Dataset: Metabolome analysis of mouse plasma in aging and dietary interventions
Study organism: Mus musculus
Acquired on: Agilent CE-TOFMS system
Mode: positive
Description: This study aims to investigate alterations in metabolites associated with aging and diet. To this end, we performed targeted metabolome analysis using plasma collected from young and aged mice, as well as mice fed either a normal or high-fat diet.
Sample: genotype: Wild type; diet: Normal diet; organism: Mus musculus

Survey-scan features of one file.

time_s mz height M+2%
47 66.653 4.2e3 -
48 425.214 6.9e3 -
48 93.049 2.8e3 -
48 125.039 2.7e3 -
49 65.878 1.1e4 -
50 66.187 1.2e4 -
50 311.254 4.3e3 -
51 66.024 8.6e3 -
51 162.990 3.1e3 -
52 457.353 2.7e3 -
52 64.017 4.3e3 -
52 134.996 3.6e3 -
54 66.596 4.7e3 -
54 385.291 2.6e3 -
54 297.245 2.6e3 -
56 66.347 6.3e3 -
56 66.437 5.7e3 -
56 151.096 4.1e3 -
57 66.319 6.9e3 -
58 65.996 8.9e3 -
60 66.672 4.3e3 -
60 67.026 3.3e3 -
60 165.002 2.8e3 -
60 162.990 2.7e3 -
61 66.024 8.8e3 -
61 68.998 5.4e3 -
61 117.011 3.0e3 -
64 107.069 4.0e3 -
65 93.052 2.9e3 -
66 68.023 4.1e3 -
66 67.370 2.6e3 -
66 66.343 6.3e3 -
67 68.017 4.1e3 -
68 66.747 3.9e3 -
69 66.832 3.5e3 -
70 66.507 5.3e3 -
70 66.969 3.1e3 -
70 162.995 2.9e3 -
72 66.808 3.7e3 -
72 83.149 3.2e3 -
73 66.196 9.9e3 -
74 66.738 4.0e3 -
74 151.096 3.6e3 -
74 66.455 5.6e3 -
75 66.719 4.0e3 -
76 66.024 9.0e3 -
76 151.091 3.8e3 -
76 64.019 3.7e3 -
79 457.353 2.9e3 -
80 65.991 8.8e3 -
80 311.254 4.8e3 -
80 87.080 2.7e3 -
80 66.917 3.4e3 -
81 66.559 4.6e3 -
83 66.029 8.6e3 -
83 425.213 6.7e3 -
84 107.073 4.2e3 -
84 67.309 2.6e3 -
85 83.149 2.7e3 -
86 67.238 2.8e3 -
86 151.096 4.1e3 -
86 93.049 2.9e3 -
86 68.079 2.6e3 -
88 65.995 9.0e3 -
88 385.291 2.5e3 -
89 425.220 6.4e3 -
89 68.021 3.8e3 -
90 66.869 3.5e3 -
90 297.239 2.7e3 -
90 107.073 3.8e3 -
91 67.266 2.9e3 -
93 66.554 4.9e3 -
93 135.002 3.7e3 -
94 162.991 3.3e3 -
94 165.003 2.7e3 -
96 457.353 2.9e3 -
98 66.822 3.7e3 -
98 66.898 3.4e3 -
99 297.239 2.7e3 -
100 87.079 2.7e3 -
100 69.000 4.8e3 -
100 68.016 4.2e3 -
101 107.069 4.1e3 -
101 68.023 3.9e3 -
101 68.076 2.7e3 -
102 66.028 8.9e3 -
102 93.049 2.7e3 -
102 385.291 2.6e3 -
102 65.813 1.2e4 -
104 182.033 2.9e3 -
106 151.091 3.9e3 -
106 51.106 2.6e3 -
106 64.979 2.6e3 -
110 83.149 3.0e3 -
110 67.171 3.6e3 -
111 151.096 3.8e3 -
111 66.931 3.3e3 -
112 107.069 3.8e3 -
112 377.330 3.5e3 -
112 134.997 3.2e3 -
113 66.469 5.5e3 -
113 183.211 2.6e3 -
114 66.559 4.7e3 -
114 93.049 2.7e3 -
116 162.991 3.2e3 -
118 65.939 9.6e3 -
118 135.002 3.2e3 -
119 66.230 8.3e3 -
119 68.076 2.8e3 -
120 66.024 8.6e3 -
120 66.851 3.3e3 -
120 425.213 6.4e3 -
121 66.437 5.7e3 -
121 66.936 3.3e3 -
122 66.615 4.4e3 -
122 162.995 2.8e3 -
124 93.051 2.7e3 -
126 66.804 3.8e3 -
126 165.002 2.9e3 -
127 68.017 4.1e3 -
127 182.033 3.1e3 -
127 377.323 3.0e3 -
128 68.997 5.2e3 -
129 67.002 3.1e3 -
129 385.291 2.5e3 -
130 125.039 3.1e3 -
130 74.136 2.8e3 -
134 67.021 3.1e3 -
136 297.245 2.6e3 -
136 87.042 3.4e3 -
136 162.990 2.9e3 -
137 97.170 4.9e3 -
137 68.018 3.9e3 -
137 165.002 3.3e3 -
137 165.058 3.2e3 -
137 74.135 2.6e3 -
138 93.049 2.6e3 -
138 297.239 2.6e3 -
140 425.220 6.7e3 -
142 66.436 5.8e3 -
142 66.253 7.7e3 -
142 107.069 3.7e3 -
142 97.211 2.6e3 -
143 51.106 2.5e3 -
144 66.535 5.2e3 -
145 134.997 3.7e3 -
145 67.021 3.3e3 -
146 66.936 3.2e3 -
147 425.212 6.6e3 -
147 67.233 2.7e3 -
147 67.351 2.6e3 -
148 66.451 5.5e3 -
148 183.211 2.5e3 -
150 68.022 4.1e3 -
152 385.291 2.5e3 -
152 182.033 2.8e3 -
153 97.171 5.6e3 -
153 68.999 5.3e3 -
153 162.995 2.9e3 -
154 311.254 4.4e3 -
154 107.072 4.1e3 -
155 51.106 2.7e3 -
156 68.019 4.0e3 -
157 67.323 2.7e3 -
157 67.295 2.7e3 -
158 65.836 1.2e4 -
158 66.629 4.6e3 -
158 74.135 2.6e3 -
158 425.213 6.5e3 -
158 66.568 4.8e3 -
160 66.446 6.0e3 -
160 311.261 4.4e3 -
160 117.010 2.7e3 -
160 64.018 4.7e3 -
162 65.893 1.0e4 -
162 425.220 6.9e3 -
164 83.149 2.9e3 -
164 66.427 5.9e3 -
165 66.629 4.7e3 -
168 66.230 7.8e3 -
168 68.021 4.0e3 -
168 83.149 2.7e3 -
170 66.912 3.5e3 -
170 182.038 2.5e3 -
171 69.000 4.9e3 -
171 68.076 2.6e3 -
173 67.025 3.1e3 -
173 165.002 2.5e3 -
174 65.991 9.1e3 -
174 66.024 8.6e3 -
174 297.245 2.6e3 -
175 66.936 3.2e3 -
176 67.204 3.2e3 -
176 425.220 6.5e3 -
176 66.399 5.8e3 -
177 107.072 3.9e3 -
179 66.277 6.8e3 -
180 68.998 5.8e3 -
180 135.002 3.9e3 -
180 117.010 2.9e3 -
